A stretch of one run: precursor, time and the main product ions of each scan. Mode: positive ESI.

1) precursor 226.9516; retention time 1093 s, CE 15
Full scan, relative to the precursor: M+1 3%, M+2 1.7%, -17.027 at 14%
strong (>30%): 105.3804 149.9066 198.5634
medium (5-30%): 112.9436

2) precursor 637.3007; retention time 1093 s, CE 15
strong (>30%): 252.1159 290.7279 359.7167 380.7590 390.8071 392.8663 414.7709 420.7823 431.6940 437.6630 458.7701 484.7000 486.7112 507.7179 517.2549 536.7096 550.6889 576.6241

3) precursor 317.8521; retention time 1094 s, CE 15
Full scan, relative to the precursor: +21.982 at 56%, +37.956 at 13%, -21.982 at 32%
strong (>30%): 112.0210 116.9320 118.1239 127.8677 142.8879 172.8634 190.0553 198.8380 202.9171 214.8262 278.8615 284.7671
medium (5-30%): 184.8900 188.8637 191.0740 191.8640 212.8805 229.8881

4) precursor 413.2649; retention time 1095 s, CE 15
strong (>30%): 122.9482 205.8376 230.8899 238.9261 259.8481 260.7693 267.8111 281.8026 288.8027 292.7719 296.7982 301.8297 332.8049 342.1386 353.7617 355.8033 360.0532 384.0104

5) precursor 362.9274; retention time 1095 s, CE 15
strong (>30%): 156.8869 209.8431 209.8811 209.8916 214.9749 217.8726 226.9088 264.8047 283.8030 317.3383 323.7239 338.1100
medium (5-30%): 168.9380 230.8512 235.8774 276.8826 289.8504 293.8011

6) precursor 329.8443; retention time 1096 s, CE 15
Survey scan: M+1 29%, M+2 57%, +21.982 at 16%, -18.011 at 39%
strong (>30%): 249.8314 250.8362 252.8381
medium (5-30%): 140.9168 144.9276 191.8275 193.8606 207.8250 212.8844 223.8326 240.8753 241.8532 253.8511 267.8380 287.8473 288.8579 296.8593 309.8610

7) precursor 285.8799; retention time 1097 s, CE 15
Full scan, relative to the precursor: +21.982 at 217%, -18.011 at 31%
strong (>30%): 209.8734
medium (5-30%): 111.9540 172.8585 172.8663 184.9014 196.8670 227.8844 229.8698 239.8963 240.8821 250.9021
weak (<5%): 117.9330 192.8704 195.1070 215.0963 228.8818 238.8849 252.9006

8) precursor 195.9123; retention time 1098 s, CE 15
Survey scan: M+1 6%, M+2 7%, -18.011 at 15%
strong (>30%): 101.8822 120.9595 166.1836 183.9507

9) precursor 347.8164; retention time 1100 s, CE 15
strong (>30%): 204.8333 222.8458
medium (5-30%): 112.1249 117.9015 136.0616 150.9161 204.8393 215.0450 241.1015 246.0968 249.8235 266.8284 266.8383 278.8580 285.3257 285.8394 287.8542 309.1682

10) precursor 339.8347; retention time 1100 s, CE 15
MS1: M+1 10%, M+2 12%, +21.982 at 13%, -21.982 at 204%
strong (>30%): 150.9147 171.8617 178.9095 186.9229 187.8306 188.8284 200.9229 212.0524 225.0326 260.8319 262.8111 264.7856 266.8355 278.8327 295.8584 305.7621 313.0713 316.8239

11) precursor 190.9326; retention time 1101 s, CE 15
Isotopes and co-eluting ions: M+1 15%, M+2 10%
strong (>30%): 150.9130

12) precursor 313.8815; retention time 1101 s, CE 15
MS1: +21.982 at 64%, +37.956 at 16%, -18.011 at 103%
strong (>30%): 171.1122 180.8382 187.8338 189.8443 202.8513 204.8294 208.8375 210.8783 225.8353 230.8763 235.0197 248.8860 261.8517 266.8466 269.9198 280.8212 294.8285 309.0038

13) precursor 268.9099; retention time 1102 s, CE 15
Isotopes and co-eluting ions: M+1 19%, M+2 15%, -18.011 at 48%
strong (>30%): 104.9959 128.8977 149.0021 172.9124 173.8882 187.8813 198.9332 206.8997 209.8689 209.8740 209.9109 210.8683 210.8770 223.9077 233.8614
medium (5-30%): 124.9068 224.9103 234.2771

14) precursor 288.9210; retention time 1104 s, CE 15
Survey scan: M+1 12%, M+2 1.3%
strong (>30%): 111.8744 114.9029 128.8737 130.9119 144.9829 172.8571 190.8573 192.8764 210.8744 211.8714 212.7914 212.8678 215.8478 230.8766 232.8298 232.9091 251.8260 277.0470

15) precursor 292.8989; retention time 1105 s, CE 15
strong (>30%): 127.8690 143.8579 150.9151 191.8883 195.0773 196.8724 209.8725 212.8779 213.8742 214.8785 216.9272 232.8220 234.8118 241.8159 245.8943 248.8437 255.8708 283.7846

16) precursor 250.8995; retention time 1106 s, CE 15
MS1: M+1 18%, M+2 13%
strong (>30%): 132.9040 134.9013 150.9121 157.9089 174.2195 178.9417 191.9338 193.9105 200.9336 204.8311 214.8623
medium (5-30%): 133.9106 172.8074 191.8761 213.9710 248.0802

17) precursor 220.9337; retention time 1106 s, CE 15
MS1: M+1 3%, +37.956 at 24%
strong (>30%): 145.0717 151.9179 153.9167 193.2086 206.0819

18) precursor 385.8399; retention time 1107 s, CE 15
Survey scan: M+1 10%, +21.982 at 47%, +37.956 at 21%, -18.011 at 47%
strong (>30%): 117.9050 159.8981 163.9332 184.8848 210.8421 222.9016 252.9041 254.8475 254.8538 256.8508 257.7992 266.3159 276.8288 283.8104 300.8520 327.8101 339.8319 349.0096

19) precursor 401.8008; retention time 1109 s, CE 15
strong (>30%): 107.0837 132.9033 136.0060 181.0543 194.8728 248.7872 252.8238 258.7769 258.8929 265.8005 282.8020 286.1200 311.1380 315.3752 318.8134 321.7531 335.8546 360.7704

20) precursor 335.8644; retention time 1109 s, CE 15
strong (>30%): 108.0556 126.0575 132.9020 141.9760 171.8572 180.9147 190.9128 196.9222 197.9466 206.8997 206.9059 209.8055 224.9090 234.8688 257.3255 257.8438
medium (5-30%): 252.8895 317.8633

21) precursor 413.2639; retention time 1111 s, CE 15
strong (>30%): 142.9361 244.7714 265.8063 265.8170 276.7619 327.8041 355.8091 357.8068
medium (5-30%): 158.8989 180.0264 220.9331 275.8326 279.8376 296.8022 309.8190 329.8239 352.7574 366.7521

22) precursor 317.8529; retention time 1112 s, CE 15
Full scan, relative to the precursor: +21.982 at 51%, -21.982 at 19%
strong (>30%): 109.0295 114.1064 120.9545 144.8684 189.0893 206.9448 215.8293 215.8945 217.1834 226.8374 236.8757 240.8619 247.8824 252.8450 259.8332 269.8461 273.8506 312.9807

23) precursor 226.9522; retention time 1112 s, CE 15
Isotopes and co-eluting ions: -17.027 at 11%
strong (>30%): 130.9004 132.9034 132.9122 142.0793 149.0958 149.9082 151.0360 160.9085 186.1354 199.0842

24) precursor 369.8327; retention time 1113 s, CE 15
strong (>30%): 112.9243 167.8437 210.8764 214.8677 221.1415 231.8207 234.8431 236.8760 249.8375 250.8367 251.8434 277.8127 293.8366 326.8827 327.8224 333.7990 360.7457 365.9365

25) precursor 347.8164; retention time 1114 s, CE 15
strong (>30%): 136.0617 204.8318 204.8388 222.8463 248.8251 266.8324
medium (5-30%): 143.8598 156.8925 159.0700 206.9705 238.8210 249.8408 257.8352 266.8404 276.8433 284.8474 286.2863 289.8390

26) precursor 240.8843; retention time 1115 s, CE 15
strong (>30%): 151.8929 159.9327 165.2060 167.0257 169.9296
medium (5-30%): 124.8996 132.8983 146.1088 155.8585 164.9253 168.8809 172.8606 173.0762 178.9206 185.9073 191.0495 194.9240 225.9122

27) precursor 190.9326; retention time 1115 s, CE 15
strong (>30%): 132.9048
medium (5-30%): 133.0634 133.9064 134.8914 136.0466 140.9405

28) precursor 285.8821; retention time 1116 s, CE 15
strong (>30%): 209.8745
medium (5-30%): 111.8916 130.8717 140.8703 142.8734 192.8742 211.8619 211.8675 227.8661 227.8831 228.0193 250.9032
weak (<5%): 172.8637 210.2010 212.8614 228.8867 251.9006 252.8937

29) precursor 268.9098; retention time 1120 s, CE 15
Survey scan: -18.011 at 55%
strong (>30%): 162.9119 166.9238 171.8565 171.8617 185.9277 190.8741 206.8964 209.8769 210.8814 212.8824 225.2298 226.9252
medium (5-30%): 189.8718 192.8651 208.9007 227.8876 246.9011 254.8738

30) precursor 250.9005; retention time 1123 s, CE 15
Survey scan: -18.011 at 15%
strong (>30%): 122.9571 132.9059 139.9856 150.9142 150.9182 150.9242 162.1307 163.9819 167.8691 172.8681 174.8653 187.8289
medium (5-30%): 107.0147 133.9140 150.8704 162.8726 194.9064 203.8288

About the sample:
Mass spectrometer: Waters SYNAPT G2-S
